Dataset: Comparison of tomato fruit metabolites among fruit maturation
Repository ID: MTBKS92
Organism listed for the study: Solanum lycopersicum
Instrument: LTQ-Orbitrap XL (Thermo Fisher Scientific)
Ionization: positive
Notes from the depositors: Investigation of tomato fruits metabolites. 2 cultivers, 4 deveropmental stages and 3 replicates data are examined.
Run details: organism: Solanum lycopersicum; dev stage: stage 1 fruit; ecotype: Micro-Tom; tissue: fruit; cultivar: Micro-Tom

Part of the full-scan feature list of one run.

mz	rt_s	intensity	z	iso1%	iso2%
130.050	730	8.7e5	-	-	-
145.050	730	8.0e5	-	-	-
540.229	746	5.6e5	1	21	3
102.091	748	1.2e6	-	-	-
264.147	749	8.1e5	2	31	-
102.091	751	1.1e6	-	-	-
307.176	754	3.2e6	1	15	1
229.143	759	7.5e5	1	12	-
408.223	761	1.4e6	1	19	-
464.176	769	2.5e6	1	20	2
194.081	772	7.2e5	1	11	-
102.091	784	1.0e6	-	-	-
434.202	786	1.7e6	1	21	1
194.081	793	8.4e5	1	10	-
130.050	793	7.2e5	-	-	-
230.102	793	5.2e5	1	11	-
102.091	796	9.3e5	-	-	-
492.186	802	1.2e6	1	26	3
474.176	802	9.8e5	1	25	3
412.218	807	1.0e6	1	18	-
102.091	811	1.1e6	-	-	-
492.207	813	6.4e5	1	23	-
321.192	817	6.5e5	1	16	-
130.050	822	7.2e5	-	-	-
145.050	822	6.1e5	-	-	-
420.223	824	1.5e6	1	22	2
258.170	824	1.2e6	1	13	-
240.159	824	6.0e5	1	16	-
102.091	828	1.1e6	-	-	-
492.186	847	5.0e5	1	24	-
236.184	849	5.0e5	-	-	-
194.081	852	8.3e5	1	10	-
130.050	854	7.2e5	1	7	-
145.050	854	6.9e5	-	-	-
230.102	854	6.4e5	1	12	-
235.180	861	3.2e6	-	-	-
422.202	864	9.3e5	1	19	-
194.081	866	8.8e5	-	-	-
130.050	866	7.8e5	1	7	-
374.145	874	8.1e5	1	20	-
127.039	874	6.3e5	-	-	-
194.081	875	9.1e5	-	-	-
145.050	875	8.5e5	-	-	-
102.091	882	9.7e5	-	-	-
194.081	890	1.0e6	1	12	-
102.091	894	9.0e5	-	-	-
127.039	897	6.7e5	-	-	-
145.050	900	9.1e5	-	-	-
420.223	909	2.4e6	1	21	1
258.170	909	1.2e6	1	15	-
127.039	909	6.7e5	-	-	-
189.127	911	7.5e5	1	15	-
490.228	914	2.4e6	1	22	3
473.202	914	8.9e5	1	20	-
430.255	917	1.8e6	1	21	2
102.091	919	9.2e5	-	-	-
378.176	919	6.9e5	1	18	-
361.149	919	6.0e5	1	16	-
102.091	926	9.2e5	-	-	-
291.098	927	2.0e6	1	16	-
627.156	930	4.4e5	1	26	7
130.050	936	6.0e5	-	-	-
473.202	936	4.5e5	1	21	-
145.050	942	9.2e5	1	7	-
194.081	944	8.9e5	1	11	-
127.039	944	6.9e5	-	-	-
102.091	948	8.7e5	-	-	-
130.050	953	5.8e5	-	-	-
145.050	954	8.7e5	-	-	-
268.202	956	2.1e6	1	15	1
194.081	961	9.0e5	-	-	-
130.050	961	6.3e5	-	-	-
212.092	961	4.7e5	-	-	-
127.039	963	7.0e5	-	-	-
102.091	972	8.5e5	-	-	-
145.050	976	8.6e5	-	-	-
127.039	978	6.6e5	-	-	-
230.102	985	1.0e6	-	-	-
743.203	996	5.8e6	1	35	10
611.161	996	5.4e5	1	27	6
102.091	999	8.4e5	-	-	-
268.202	1001	7.1e6	1	15	1
444.223	1002	7.3e5	1	25	-
427.196	1002	5.2e5	1	26	-
265.143	1002	4.9e5	1	16	-
247.133	1002	4.5e5	1	19	-
148.638	1004	6.0e5	-	-	-
127.039	1008	6.2e5	-	-	-
695.365	1011	2.6e6	1	39	8
145.050	1017	7.8e5	-	-	-
538.228	1017	6.8e5	1	30	-
611.161	1020	8.2e5	1	29	6
102.091	1020	7.9e5	-	-	-
284.128	1028	4.9e5	1	16	-
304.248	1028	4.8e5	1	16	-
446.181	1030	9.9e5	1	26	2
400.244	1040	8.1e6	1	21	1
436.218	1043	1.7e6	1	20	2
102.091	1045	8.2e5	-	-	-
102.091	1052	8.3e5	-	-	-
476.191	1052	4.5e5	1	25	3
611.160	1058	2.1e7	1	31	7
303.050	1058	1.7e6	1	16	1
465.103	1058	9.1e5	1	22	3
127.039	1063	5.1e5	-	-	-
194.081	1066	6.2e5	-	-	-
434.238	1066	4.3e5	-	-	-
102.091	1068	8.8e5	-	-	-
102.091	1076	8.6e5	-	-	-
727.208	1080	2.6e6	1	35	9
476.191	1081	1.4e6	1	24	3
314.139	1081	4.8e5	1	18	-
312.123	1085	6.1e5	1	19	-
376.038	1102	2.0e6	-	-	-
102.091	1104	9.5e5	-	-	-
194.081	1104	6.4e5	-	-	-
145.050	1105	6.5e5	-	-	-
644.320	1114	3.0e6	2	66	-
814.458	1114	1.9e6	1	43	11
102.091	1114	8.9e5	-	-	-
295.102	1114	5.1e5	1	10	-
145.050	1123	5.8e5	-	-	-
127.039	1133	4.6e5	-	-	-
102.091	1138	1.0e6	-	-	-
145.050	1146	6.7e5	-	-	-
194.081	1146	5.8e5	-	-	-
918.506	1149	1.0e6	1	46	14
810.415	1149	6.1e5	2	78	-
298.285	1159	6.1e5	1	18	-
145.050	1159	5.6e5	-	-	-
236.184	1159	4.5e5	-	-	-
127.039	1159	4.4e5	-	-	-
595.165	1168	7.5e6	1	30	6
287.055	1168	6.3e5	1	15	-
145.050	1170	5.2e5	-	-	-
102.091	1171	8.3e5	-	-	-
534.291	1175	8.9e5	2	58	-
594.400	1176	1.0e6	1	36	7
1050.548	1176	5.0e5	1	50	17
102.091	1185	8.4e5	-	-	-
102.091	1208	8.5e5	-	-	-
725.346	1220	7.4e5	2	68	-
102.091	1224	8.1e5	-	-	-
900.495	1239	1.8e6	1	51	14
653.325	1246	5.5e5	2	67	-
563.294	1249	1.2e6	2	52	-
1108.554	1249	9.1e5	1	64	19
634.395	1249	7.1e5	1	38	7
554.288	1249	4.5e5	-	-	-
652.405	1250	3.9e6	1	38	8
102.091	1250	8.6e5	-	-	-
1271.108	1252	1.5e6	2	203	-
554.781	1252	6.1e5	2	54	-
145.050	1252	5.0e5	-	-	-
635.807	1252	4.5e5	2	65	-
644.320	1253	1.3e7	2	66	-
814.458	1253	1.1e7	1	45	12
1270.606	1253	4.0e6	1	77	25
295.102	1253	3.1e6	1	12	2
457.155	1253	2.5e6	1	18	3
325.113	1253	1.3e6	1	15	-
163.060	1253	4.7e5	1	6	-
916.490	1255	1.1e6	1	48	10
102.091	1257	8.1e5	-	-	-
1034.553	1257	5.3e5	1	46	20
517.134	1259	7.5e5	1	32	5
1050.548	1262	1.9e6	1	55	18
594.400	1264	5.0e6	1	36	6
102.091	1264	7.3e5	-	-	-
534.291	1265	3.6e6	2	55	-
543.296	1268	4.4e5	2	57	-
102.091	1280	7.8e5	-	-	-
102.056	1288	1.5e6	-	-	-
145.050	1292	7.0e5	-	-	-
102.056	1293	3.4e6	-	-	-
102.168	1294	2.1e6	-	-	-
918.505	1296	6.5e7	1	50	16
756.453	1296	3.3e6	1	44	12
102.091	1296	8.8e5	-	-	-
102.056	1297	4.5e6	-	-	-
163.060	1297	1.7e6	1	6	-
102.279	1297	6.8e5	-	-	-
378.730	1297	5.1e5	2	44	-
594.400	1298	2.3e7	1	36	7
432.347	1298	6.2e6	1	29	4
468.270	1298	4.2e6	2	47	-
325.113	1298	3.9e6	1	13	2
102.168	1298	2.2e6	-	-	-
145.050	1298	8.0e5	-	-	-
918.474	1299	4.7e5	-	-	-
457.207	1302	7.3e5	1	21	-
102.056	1304	2.3e6	-	-	-
610.395	1307	9.8e5	1	35	7
542.288	1307	7.4e5	2	56	-
102.091	1309	7.9e5	-	-	-
534.291	1312	6.6e5	2	58	-
572.299	1315	7.0e5	2	52	-
670.416	1315	4.9e5	1	35	7
888.495	1329	8.7e5	1	48	12
102.091	1331	8.2e5	-	-	-
102.091	1343	7.4e5	-	-	-
902.511	1346	9.1e5	1	41	13
578.405	1346	8.2e5	1	35	6
102.091	1346	7.6e5	-	-	-
123.173	1351	4.5e5	-	-	-
652.405	1353	2.4e7	1	38	8
563.294	1353	1.4e7	2	60	-
1108.553	1353	7.6e6	1	59	18
295.102	1353	5.0e6	1	11	2
490.353	1353	4.1e6	1	31	4
457.155	1353	3.5e6	1	18	2
325.113	1353	2.2e6	1	11	1
473.754	1353	1.0e6	2	46	-
814.458	1353	8.9e5	1	40	12
163.060	1353	6.9e5	1	8	-
554.780	1353	6.7e5	2	52	-
946.501	1353	4.8e5	1	48	15
573.758	1356	5.1e5	2	53	-
900.495	1362	2.8e6	1	50	13
951.479	1370	2.6e6	1	47	13
102.091	1370	8.3e5	-	-	-
968.506	1370	6.5e5	1	48	15
578.405	1371	1.1e7	1	36	6
295.102	1371	2.7e6	-	-	-
457.155	1371	2.0e6	1	19	-
596.416	1371	5.7e5	1	40	8
535.299	1371	4.4e5	2	59	-
526.293	1373	7.0e6	2	58	-
1034.553	1373	2.9e6	1	54	16
416.352	1373	1.9e6	1	29	4
1052.564	1373	9.5e5	1	58	18
679.297	1383	1.4e6	1	37	8
102.091	1383	6.9e5	-	-	-
555.296	1391	3.8e6	2	55	-
1110.570	1391	4.6e5	1	58	22
636.411	1393	4.2e6	1	36	8
295.102	1393	1.2e6	-	-	-
474.358	1393	8.4e5	1	30	5
937.500	1394	1.5e6	1	46	16
1046.553	1398	7.3e5	1	57	18
532.293	1398	5.4e5	2	52	-
590.405	1400	5.4e5	1	38	6
102.091	1405	7.6e5	-	-	-
466.265	1407	2.5e6	1	22	2
638.281	1426	4.4e5	1	33	6
102.091	1437	8.6e5	-	-	-
891.495	1451	6.1e5	1	44	14
388.175	1457	5.3e5	1	22	-
540.291	1461	4.8e5	2	60	-
690.344	1463	1.8e6	2	71	-
906.506	1463	1.7e6	1	47	13
1362.654	1463	1.1e6	1	63	28
415.321	1463	9.1e5	1	33	3
871.469	1463	7.7e5	1	44	6
744.453	1463	5.1e5	1	37	10
634.395	1469	1.7e6	1	37	8
554.288	1469	1.1e6	2	57	-
102.091	1469	8.4e5	-	-	-
1090.543	1469	7.4e5	1	50	18
873.485	1474	5.9e5	1	56	14
893.511	1477	4.3e5	1	51	18
163.060	1480	6.6e5	-	-	-
114.727	1481	1.2e6	-	-	-
114.838	1481	6.8e5	-	-	-
576.389	1484	3.9e7	1	37	7
1032.537	1484	2.4e7	1	55	19
525.286	1484	1.9e7	2	58	-
414.337	1484	6.2e6	1	27	4
738.442	1484	1.4e6	1	42	11
435.746	1484	1.2e6	2	57	-
870.485	1484	1.0e6	1	41	12
516.772	1484	8.9e5	2	56	-
114.838	1484	8.7e5	-	-	-
1033.040	1484	6.1e5	1	24	-
450.751	1484	5.5e5	2	58	-
369.725	1485	5.9e5	2	51	-
535.750	1485	5.3e5	-	-	-
527.763	1486	4.3e5	2	58	-
607.320	1491	4.8e5	2	54	-
102.091	1493	7.1e5	-	-	-
1017.697	1494	4.4e5	-	-	-
1017.763	1495	4.6e5	-	-	-
121.396	1496	1.6e6	-	-	-
827.260	1496	9.0e5	1	38	14
1090.317	1496	5.5e5	-	-	-
954.216	1496	5.1e5	-	-	-
636.410	1497	6.5e7	1	37	8
555.296	1497	2.6e7	2	56	-
1092.558	1497	2.6e7	1	58	19
474.358	1497	1.1e7	1	32	5
541.299	1497	6.1e6	2	57	-
798.463	1497	2.4e6	1	47	10
465.756	1497	2.0e6	2	43	-
930.506	1497	1.8e6	1	53	14
546.783	1497	1.5e6	2	61	-
1093.061	1497	1.1e6	1	35	10
399.735	1497	1.1e6	2	40	-
121.507	1497	9.9e5	-	-	-
480.762	1497	7.6e5	2	57	-
384.730	1497	5.6e5	2	46	-
318.709	1497	4.7e5	2	39	-
557.774	1497	4.6e5	2	69	-
725.052	1497	4.6e5	3	114	-
1064.563	1499	7.0e6	1	53	16
565.761	1499	8.6e5	2	44	-
1096.066	1501	5.8e5	2	85	-
145.049	1502	1.4e6	-	-	-
114.951	1502	1.3e6	-	-	-
715.048	1502	4.7e5	1	33	-
1098.570	1503	7.1e5	1	63	15
739.427	1503	5.6e5	-	-	-
115.062	1505	4.5e6	-	-	-
903.514	1505	2.8e6	1	29	-
1063.534	1505	2.6e6	-	-	-
1064.058	1505	2.0e6	1	24	-
1067.063	1505	1.8e6	-	-	-
526.307	1505	1.3e6	2	48	-
526.278	1505	9.5e5	2	53	-
295.095	1505	5.9e5	-	-	-
709.373	1505	4.6e5	3	134	-
740.431	1505	4.6e5	-	-	-
578.387	1506	2.4e6	-	-	-
1034.507	1506	1.4e6	-	-	-
578.447	1506	1.2e6	1	37	-
579.423	1506	1.1e6	1	22	-
696.717	1506	7.0e5	-	-	-
579.431	1506	6.4e5	-	-	-
1035.593	1507	7.9e5	1	43	-
457.141	1508	5.6e5	-	-	-
358.171	1508	4.6e5	-	-	-
690.038	1510	8.5e6	3	95	-
902.511	1510	5.7e6	-	-	-
691.041	1510	2.6e6	-	-	-
583.801	1510	1.1e6	1	16	-
540.309	1510	9.5e5	2	63	-
578.487	1510	5.9e5	-	-	-
1034.553	1511	2.4e8	1	58	18
457.155	1511	4.1e7	1	19	2
1035.055	1511	3.6e7	1	28	4
325.113	1511	2.4e7	1	14	2
114.951	1511	1.6e7	-	-	-
740.458	1511	1.4e7	1	40	10
872.500	1511	1.1e7	1	47	14
517.780	1511	9.3e6	2	60	-
115.062	1511	9.2e6	-	-	-
163.060	1511	6.5e6	1	7	-
619.208	1511	4.5e6	1	23	8
806.479	1511	3.4e6	2	83	-
259.081	1511	3.1e6	-	-	-
355.727	1511	2.7e6	2	40	-
115.174	1511	2.5e6	-	-	-
145.050	1511	2.3e6	-	-	-
115.006	1511	2.3e6	-	-	-
710.447	1511	2.3e6	1	41	10
289.706	1511	2.2e6	2	30	-
241.071	1511	1.9e6	1	11	-
695.714	1511	1.6e6	3	106	-
127.039	1511	1.2e6	-	-	-
691.375	1511	1.0e6	-	-	-
537.260	1511	8.5e5	-	-	-
258.639	1511	7.6e5	2	17	-
363.496	1511	5.7e5	3	37	-
745.854	1511	5.6e5	2	78	-
544.236	1511	5.6e5	2	100	-
355.160	1511	5.6e5	-	-	-
646.024	1511	5.0e5	3	73	-
725.955	1511	4.8e5	-	-	-
421.134	1511	4.7e5	-	-	-
474.182	1511	4.5e5	-	-	-
198.665	1511	4.4e5	-	-	-
578.405	1512	3.4e8	1	35	7
526.293	1512	9.3e7	2	57	-
416.352	1512	5.3e7	1	28	3
487.166	1512	3.8e6	-	-	-
528.771	1512	1.2e6	2	52	-
144.601	1512	1.2e6	-	-	-
540.264	1512	5.6e5	-	-	-
198.668	1512	4.8e5	-	-	-
189.734	1512	4.4e5	-	-	-
295.102	1513	5.4e7	1	11	2
436.754	1513	9.3e6	2	48	-
370.733	1513	4.8e6	2	40	-
451.759	1513	4.2e6	2	46	-
1034.515	1513	1.3e6	1	41	-
1034.597	1513	1.0e6	1	60	-
289.092	1513	6.1e5	-	-	-
1034.634	1513	5.9e5	1	64	-
690.707	1515	5.3e6	-	-	-
536.758	1515	2.2e6	1	8	-
578.365	1515	9.6e5	1	35	-
725.453	1515	6.0e5	-	-	-
636.020	1515	6.0e5	3	116	-
327.254	1515	5.2e5	-	-	-
133.050	1515	4.9e5	-	-	-
576.377	1515	4.9e5	-	-	-
584.303	1515	4.8e5	-	-	-
526.267	1515	4.4e5	2	68	-
115.062	1516	4.4e6	-	-	-
578.423	1516	1.9e6	-	-	-
578.429	1516	1.7e6	-	-	-
